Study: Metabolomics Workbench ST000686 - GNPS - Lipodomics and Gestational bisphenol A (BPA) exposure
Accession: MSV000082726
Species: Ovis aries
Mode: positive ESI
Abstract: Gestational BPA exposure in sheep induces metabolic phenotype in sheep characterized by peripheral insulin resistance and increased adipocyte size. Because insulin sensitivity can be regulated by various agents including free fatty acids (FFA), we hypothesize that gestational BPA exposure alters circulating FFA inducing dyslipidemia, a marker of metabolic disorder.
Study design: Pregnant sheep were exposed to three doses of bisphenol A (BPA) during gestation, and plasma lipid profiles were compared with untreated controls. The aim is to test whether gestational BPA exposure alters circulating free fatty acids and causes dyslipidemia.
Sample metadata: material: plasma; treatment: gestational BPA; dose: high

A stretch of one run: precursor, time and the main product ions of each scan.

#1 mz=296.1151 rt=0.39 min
mz: [96.9214, 98.9190, 104.1060, 112.8940, 114.8929, 116.8900, 136.9391, 137.9422, 138.9365, 139.9428, 149.0234, 166.0099, 214.9682, 236.0382, 236.9930, 238.0391, 240.0743]
I: [109, 75, 33, 105, 1000, 758, 63, 38, 155, 25, 29, 33, 25, 69, 76, 30, 26]

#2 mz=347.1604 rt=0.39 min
mz: [100.9167, 112.8942, 114.8921, 116.8923, 136.9397, 150.9747, 151.9510, 166.9493, 182.9707, 208.0124, 218.9446, 248.7829, 248.9524, 249.0167, 249.0269, 249.0497, 264.7574, 264.9299, 265.0313, 270.8270, 272.8277, 315.1327, 347.1552]
I: [36, 95, 176, 20, 128, 52, 60, 1000, 27, 20, 67, 43, 87, 23, 65, 34, 33, 93, 110, 68, 33, 28, 29]

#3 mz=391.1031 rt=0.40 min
mz: [112.8948, 136.9391, 210.8716, 292.8756, 308.8483]
I: [824, 205, 33, 1000, 48]

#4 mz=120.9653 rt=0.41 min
mz: [53.0046, 53.0161, 61.0408, 61.0662, 79.9905, 80.9471, 120.9659]
I: [94, 26, 377, 1000, 101, 22, 253]

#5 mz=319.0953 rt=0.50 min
mz: [94.9307, 105.0706, 119.0826, 129.0681, 135.0802, 136.9402, 136.9756, 138.9378, 160.9010, 161.1357, 162.9005, 176.8739, 176.9307, 189.1617, 192.9083, 205.1933, 218.9422, 220.8991, 220.9415, 234.9171, 236.9142, 236.9441, 237.0491, 246.0083, 274.9081, 283.2026, 301.2155, 319.0956]
I: [138, 18, 20, 19, 21, 463, 17, 620, 69, 14, 17, 61, 30, 28, 16, 16, 168, 20, 302, 31, 160, 25, 41, 14, 144, 31, 66, 1000]

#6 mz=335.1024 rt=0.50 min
mz: [94.9300, 112.8957, 136.9396, 138.9377, 176.8749, 192.9069, 234.9164, 235.0552, 236.9147, 237.0477, 252.8608, 290.8875, 335.1027]
I: [36, 21, 324, 340, 119, 35, 100, 19, 263, 41, 20, 11, 1000]

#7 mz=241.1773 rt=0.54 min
mz: [69.0742, 79.0559, 83.0943, 98.9754, 98.9882, 116.9820, 119.0860, 123.1150, 125.0944, 127.0726, 135.0803, 135.1217, 140.0018, 145.1036, 149.0945, 149.1294, 150.0256, 159.0328, 163.1526, 165.0837, 180.9775, 181.0745, 181.1226, 187.1418, 195.1369, 198.9908, 223.1691, 241.1776]
I: [49, 94, 43, 473, 87, 63, 51, 65, 39, 40, 41, 41, 378, 85, 43, 83, 65, 148, 90, 83, 782, 63, 122, 48, 89, 83, 255, 1000]

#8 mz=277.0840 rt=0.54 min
mz: [91.0532, 93.0738, 96.9259, 98.9743, 107.0863, 112.8954, 116.9904, 119.0834, 121.0990, 135.1155, 139.0037, 141.0914, 143.1651, 147.1121, 149.0218, 149.1351, 156.9318, 157.0131, 157.0493, 172.1456, 178.1767, 210.1208, 216.9926, 219.1361, 221.1169, 228.1371, 242.1832, 277.0840]
I: [35, 21, 77, 50, 20, 141, 16, 16, 21, 33, 11, 23, 35, 12, 12, 41, 42, 36, 58, 25, 13, 14, 29, 22, 22, 22, 55, 1000]

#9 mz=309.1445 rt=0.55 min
mz: [69.0337, 79.0530, 81.0684, 97.0674, 107.0849, 109.0998, 112.8948, 119.0830, 121.1001, 135.0799, 136.9398, 137.0942, 144.9248, 157.0585, 193.1224, 213.0626, 213.1646, 220.1736, 221.0225, 249.1905, 291.1980, 309.1462]
I: [11, 34, 11, 13, 66, 40, 278, 21, 42, 89, 59, 15, 107, 127, 53, 37, 19, 57, 57, 80, 65, 1000]

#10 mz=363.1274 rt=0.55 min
mz: [57.0745, 138.9762, 149.0218, 149.0933, 280.9254, 281.1720, 303.1361, 315.1891, 345.2464, 363.1251]
I: [27, 32, 76, 33, 142, 30, 70, 79, 66, 1000]

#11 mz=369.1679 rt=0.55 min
mz: [83.0506, 96.9201, 105.0694, 105.0815, 111.0384, 111.0473, 112.8933, 119.0903, 128.9556, 133.0634, 136.9365, 199.1466, 221.1117, 277.2173, 287.1598, 291.2281, 309.1783, 319.2208, 337.1223, 351.2234, 369.1671]
I: [43, 28, 114, 29, 10, 10, 79, 41, 97, 44, 55, 40, 28, 142, 161, 32, 17, 85, 17, 18, 1000]

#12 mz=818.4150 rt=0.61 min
mz: [119.0857, 135.0816, 267.1225, 281.1391, 387.1816, 404.2073, 415.2131, 432.2390, 453.1676, 818.4196]
I: [128, 26, 20, 53, 245, 118, 1000, 480, 23, 191]

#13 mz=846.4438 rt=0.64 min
mz: [119.0853, 135.0798, 281.1382, 415.2119, 432.2384, 846.4436]
I: [145, 38, 70, 1000, 500, 220]

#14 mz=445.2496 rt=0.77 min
mz: [59.0619, 119.0858, 120.0865, 133.0670, 133.0833, 280.9594, 325.1678, 363.1300, 363.1851, 367.1967, 385.2016, 387.1965, 427.3197, 445.2478]
I: [241, 38, 18, 9, 9, 12, 17, 11, 18, 37, 35, 10, 12, 1000]

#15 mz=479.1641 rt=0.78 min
mz: [64.9763, 153.0744, 341.1801, 345.1458, 359.1889, 380.9536, 395.0952, 396.9304, 397.1522, 406.1276, 419.1596, 419.1827, 419.2027, 419.2304, 421.2178, 437.1963, 438.1912, 459.1730, 462.1841, 462.2053, 462.2267, 462.2505, 479.1638]
I: [6, 5, 13, 6, 18, 6, 6, 33, 33, 16, 15, 22, 15, 6, 16, 27, 6, 57, 42, 19, 49, 7, 1000]

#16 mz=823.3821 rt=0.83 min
mz: [409.1753, 437.1942, 455.1685, 823.3817]
I: [179, 1000, 23, 418]

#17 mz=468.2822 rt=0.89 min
mz: [100.1116, 165.0313, 175.0141, 184.0718, 239.1480, 275.0685, 331.1304, 339.0379, 377.0933, 387.1937, 395.1026, 408.1611, 427.1451, 433.1569, 451.1658, 451.3646, 468.2879]
I: [131, 30, 44, 70, 56, 26, 212, 44, 91, 86, 292, 25, 46, 95, 1000, 44, 459]

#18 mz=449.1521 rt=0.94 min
mz: [83.0493, 133.0633, 163.0147, 175.0129, 260.9944, 337.0223, 367.1389, 393.0850, 449.1483]
I: [42, 32, 57, 31, 75, 575, 41, 1000, 821]

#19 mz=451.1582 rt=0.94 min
mz: [83.0489, 117.0089, 119.0848, 120.0895, 147.0218, 147.1159, 165.0311, 175.0148, 181.0244, 227.0439, 231.0787, 275.0697, 313.1199, 321.0288, 331.1302, 337.1162, 339.0365, 377.0933, 387.1923, 391.1690, 391.2177, 395.1014, 406.1638, 419.2763, 433.1537, 433.2975, 434.1847, 451.1614]
I: [15, 23, 18, 19, 7, 10, 41, 68, 9, 10, 14, 36, 44, 18, 175, 28, 33, 102, 90, 43, 10, 236, 10, 8, 91, 8, 61, 1000]

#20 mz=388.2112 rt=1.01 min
mz: [88.1112, 106.0728, 126.0215, 129.0557, 147.0678, 153.1288, 163.0753, 175.0152, 203.1475, 217.1514, 231.0800, 259.0699, 259.1913, 263.2362, 303.2312, 315.1375, 321.2430, 328.0860, 328.2113, 331.1270, 332.1375, 335.2913, 339.2184, 353.2847, 371.1974, 371.2325, 371.3173, 388.2141]
I: [35, 43, 47, 178, 141, 35, 206, 216, 40, 133, 99, 120, 120, 30, 49, 672, 50, 101, 51, 76, 119, 51, 34, 53, 876, 211, 295, 1000]

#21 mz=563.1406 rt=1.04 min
mz: [59.0607, 88.1164, 363.2432, 443.2031, 459.1929, 461.2851, 466.3915, 481.2027, 503.0531, 503.3134, 507.1909, 563.1389]
I: [118, 85, 12, 26, 27, 27, 27, 14, 56, 111, 14, 1000]

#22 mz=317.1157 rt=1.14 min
mz: [57.0701, 95.0843, 96.0860, 98.9761, 129.0532, 147.1142, 172.9445, 183.0920, 196.9506, 213.2396, 222.1956, 236.2447, 246.2293, 256.9637, 264.2372, 274.9678, 274.9846, 281.2534, 282.2135, 282.2496, 299.2551, 300.2606, 317.1140]
I: [10, 13, 16, 20, 15, 18, 22, 13, 28, 10, 10, 23, 39, 151, 21, 24, 11, 6, 22, 150, 23, 86, 1000]

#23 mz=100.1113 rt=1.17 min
mz: [53.0470, 55.0567, 55.0831, 58.0335, 59.0630, 83.0867, 84.0939, 100.1125]
I: [30, 1000, 61, 21, 31, 681, 25, 309]

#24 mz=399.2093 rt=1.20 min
mz: [57.0715, 85.0278, 101.0953, 107.0848, 119.0846, 133.0637, 134.0654, 135.0797, 136.0833, 137.0851, 143.0100, 149.0937, 150.0970, 161.0930, 199.0717, 199.1024, 207.1011, 208.1023, 209.1064, 225.0853, 256.9633, 263.1278, 264.1331, 265.1326, 299.1613, 317.1195, 338.9689, 399.2086]
I: [47, 67, 102, 69, 165, 112, 58, 228, 127, 81, 47, 39, 50, 33, 573, 50, 87, 149, 105, 38, 121, 46, 90, 62, 1000, 50, 209, 905]

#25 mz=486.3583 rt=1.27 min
mz: [59.0609, 88.0776, 88.1124, 100.1109, 143.0099, 299.1643, 399.2430, 399.2645, 401.3074, 433.3679, 486.3560]
I: [26, 135, 1000, 42, 61, 219, 130, 68, 102, 35, 862]

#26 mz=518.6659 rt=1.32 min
mz: [86.0965, 88.0740, 104.1023, 119.0831, 184.0710, 337.0285, 436.9371, 459.2366, 459.2657, 500.3157]
I: [67, 101, 37, 39, 1000, 66, 150, 578, 231, 80]

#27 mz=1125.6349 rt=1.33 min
mz: [104.1053, 499.2214, 523.2213, 547.2227, 558.2941, 582.2929, 606.2947, 1121.9774, 1125.6311]
I: [6, 12, 21, 18, 75, 126, 107, 10, 1000]

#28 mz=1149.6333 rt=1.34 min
mz: [104.1062, 523.2204, 542.3197, 547.2198, 558.3505, 566.3275, 582.2932, 606.2964, 1089.5416, 1149.6324]
I: [5, 18, 8, 32, 7, 9, 146, 151, 6, 1000]

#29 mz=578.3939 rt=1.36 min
mz: [104.1063, 184.0724, 395.1002, 451.1624, 502.3309, 520.3398, 561.2728, 578.3910]
I: [33, 210, 24, 46, 72, 1000, 44, 133]

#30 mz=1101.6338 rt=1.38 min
mz: [483.2492, 499.2184, 507.2466, 523.2204, 542.3242, 558.2950, 566.3215, 582.2966, 1085.6611, 1101.6323]
I: [9, 21, 5, 17, 13, 112, 17, 141, 24, 1000]

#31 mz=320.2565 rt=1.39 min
mz: [81.0737, 123.0846, 141.0505, 200.0534, 260.9557, 285.2202, 320.2591]
I: [30, 75, 120, 47, 108, 57, 1000]

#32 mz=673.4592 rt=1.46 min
mz: [104.1070, 347.1936, 518.3248, 548.0209, 571.0968, 584.3709, 591.3270, 617.2238, 656.3224, 673.4546]
I: [151, 16, 8, 6, 9, 11, 9, 9, 31, 1000]

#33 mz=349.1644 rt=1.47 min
mz: [89.0596, 98.9844, 135.0764, 143.0821, 179.1073, 195.1223, 244.8806, 254.9023, 267.1623, 285.1752, 286.8942, 289.1600, 308.1804, 314.9244, 330.9350]
I: [45, 48, 112, 58, 64, 504, 226, 230, 1000, 725, 856, 164, 760, 207, 175]

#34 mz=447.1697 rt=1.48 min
mz: [57.0730, 98.9758, 147.1123, 177.0320, 215.1438, 223.0505, 259.0135, 267.1621, 271.2081, 285.1751, 303.1869, 327.1860, 327.2211, 335.1745, 345.1909, 345.2330, 387.1354, 387.2284, 387.2809, 391.1083, 447.1705]
I: [16, 16, 43, 23, 20, 77, 44, 646, 37, 317, 76, 276, 102, 32, 49, 51, 27, 79, 26, 61, 1000]

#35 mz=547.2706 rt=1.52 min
mz: [59.0622, 86.0982, 89.0619, 104.1071, 105.1111, 119.0848, 121.0638, 122.0663, 125.0008, 133.0656, 133.0855, 165.0888, 184.0726, 185.0759, 247.2196, 251.1461, 279.1253, 291.2307, 404.2390, 427.1780, 470.2720, 487.2174, 488.2281, 502.3467, 518.3267, 529.3491, 530.3798, 547.2745]
I: [91, 51, 29, 186, 34, 572, 26, 26, 58, 22, 116, 24, 603, 176, 22, 38, 24, 41, 67, 49, 31, 32, 201, 21, 98, 283, 240, 1000]

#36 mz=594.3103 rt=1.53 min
mz: [104.1070, 105.1104, 146.9796, 162.9454, 184.0728, 236.9877, 240.0984, 419.1883, 431.1839, 433.1984, 437.1915, 449.1976, 459.2496, 475.2126, 478.2622, 518.3203, 533.5527, 534.2818, 535.2709, 594.3102]
I: [63, 10, 17, 15, 42, 15, 10, 21, 42, 7, 7, 29, 23, 35, 65, 17, 8, 176, 366, 1000]

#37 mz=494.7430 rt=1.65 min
mz: [133.0844, 157.1079, 184.0812, 228.9971, 255.1424, 327.2056, 375.1806, 435.1636, 435.2141, 473.3376]
I: [118, 85, 208, 155, 54, 246, 561, 817, 142, 1000]

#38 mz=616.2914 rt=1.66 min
mz: [86.0947, 104.1051, 126.0908, 184.0758, 203.0105, 206.0600, 244.9509, 262.0818, 262.9539, 304.0236, 419.1930, 453.1756, 459.2505, 469.3615, 475.2267, 500.2458, 513.1902, 513.2442, 518.3216, 531.2028, 534.2929, 556.2537, 556.2834, 616.2903]
I: [12, 10, 10, 9, 38, 22, 20, 78, 11, 21, 13, 21, 50, 9, 33, 31, 402, 15, 135, 20, 226, 23, 20, 1000]

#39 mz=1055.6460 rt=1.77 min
mz: [475.2226, 501.2381, 534.2961, 560.3114, 1055.6488]
I: [17, 17, 130, 156, 1000]

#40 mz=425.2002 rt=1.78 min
mz: [89.0599, 90.0637, 133.0855, 134.0889, 151.0949, 177.1115, 178.1147, 195.1219, 196.1269, 239.1485, 240.1520, 407.3354, 408.3412, 425.1989]
I: [192, 41, 312, 95, 25, 77, 41, 36, 23, 1000, 734, 33, 718, 508]

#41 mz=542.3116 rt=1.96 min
mz: [88.1120, 104.1059, 146.9797, 163.1091, 220.1758, 337.2723, 439.3530, 482.1835, 483.2005, 483.2472, 487.1653, 507.3376]
I: [40, 106, 89, 54, 47, 126, 22, 35, 35, 1000, 58, 83]

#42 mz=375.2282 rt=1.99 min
mz: [100.1146, 121.0279, 121.1009, 133.0968, 149.0215, 256.9677, 269.1213, 358.2891, 375.2272]
I: [27, 38, 30, 8, 226, 55, 45, 13, 1000]

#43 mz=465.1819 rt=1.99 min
mz: [83.0510, 89.0613, 112.9987, 117.0082, 133.0891, 137.0356, 147.0186, 165.0305, 172.1392, 195.0417, 213.0516, 215.0843, 235.1458, 259.0125, 283.1751, 387.3252, 405.1764, 409.1183, 435.2537, 447.3487, 447.3795, 465.1809]
I: [37, 10, 85, 71, 37, 13, 73, 52, 11, 145, 480, 24, 27, 494, 90, 22, 17, 50, 34, 20, 17, 1000]

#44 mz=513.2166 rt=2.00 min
mz: [104.1054, 184.0724, 185.0758, 186.0783, 457.1527, 495.3541, 513.2137]
I: [28, 83, 40, 60, 1000, 41, 306]

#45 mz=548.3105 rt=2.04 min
mz: [86.0966, 104.1066, 119.0849, 133.0637, 184.0724, 235.1476, 263.1279, 307.1178, 397.2015, 411.1813, 489.2391, 531.2765, 546.5568, 548.3138]
I: [10, 76, 196, 37, 24, 11, 57, 24, 53, 27, 231, 498, 10, 1000]

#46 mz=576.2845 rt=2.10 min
mz: [88.0765, 88.1127, 119.0852, 133.0649, 235.1464, 263.1279, 279.1228, 307.1168, 397.2006, 411.1795, 433.1555, 520.3423, 531.2750]
I: [44, 255, 530, 99, 30, 176, 20, 49, 155, 91, 90, 21, 1000]

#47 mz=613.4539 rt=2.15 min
mz: [83.0611, 104.1075, 335.1255, 449.2451, 457.2357, 485.2657, 488.0538, 528.3438, 531.1648, 553.1048, 553.2592, 554.2604, 571.1161, 595.3723, 596.1938, 613.4549]
I: [38, 124, 160, 35, 24, 49, 37, 160, 51, 52, 1000, 66, 27, 54, 41, 964]

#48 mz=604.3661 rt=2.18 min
mz: [74.0975, 119.0865, 146.9813, 219.1744, 341.3050, 368.1567, 386.1664, 471.2938, 487.2815, 531.2773, 544.3476, 546.3531, 569.4034, 604.3655]
I: [146, 17, 9, 6, 7, 6, 7, 6, 37, 31, 6, 104, 8, 1000]

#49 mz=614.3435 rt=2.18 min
mz: [83.0597, 89.0606, 133.0864, 177.1105, 221.1371, 336.1332, 415.2559, 451.2173, 458.2368, 473.2660, 489.0581, 532.3384, 553.2546, 554.1270, 554.2593, 554.3206, 554.4360, 573.4166, 579.3713, 596.3914, 597.4616, 614.3367]
I: [22, 50, 94, 55, 24, 25, 154, 148, 21, 282, 29, 608, 99, 38, 1000, 94, 22, 358, 22, 34, 69, 471]

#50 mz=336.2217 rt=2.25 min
mz: [151.0985, 243.1237, 295.1935, 313.2044, 331.2143, 336.2220]
I: [29, 29, 1000, 373, 91, 23]

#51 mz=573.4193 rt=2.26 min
mz: [59.0596, 104.1090, 217.0524, 261.0434, 317.1815, 453.1566, 453.1849, 471.1936, 513.1741, 513.2453, 517.2858, 532.1674, 546.3524, 571.5709, 573.4177]
I: [7, 5, 6, 10, 11, 7, 231, 129, 7, 24, 9, 14, 7, 10, 1000]
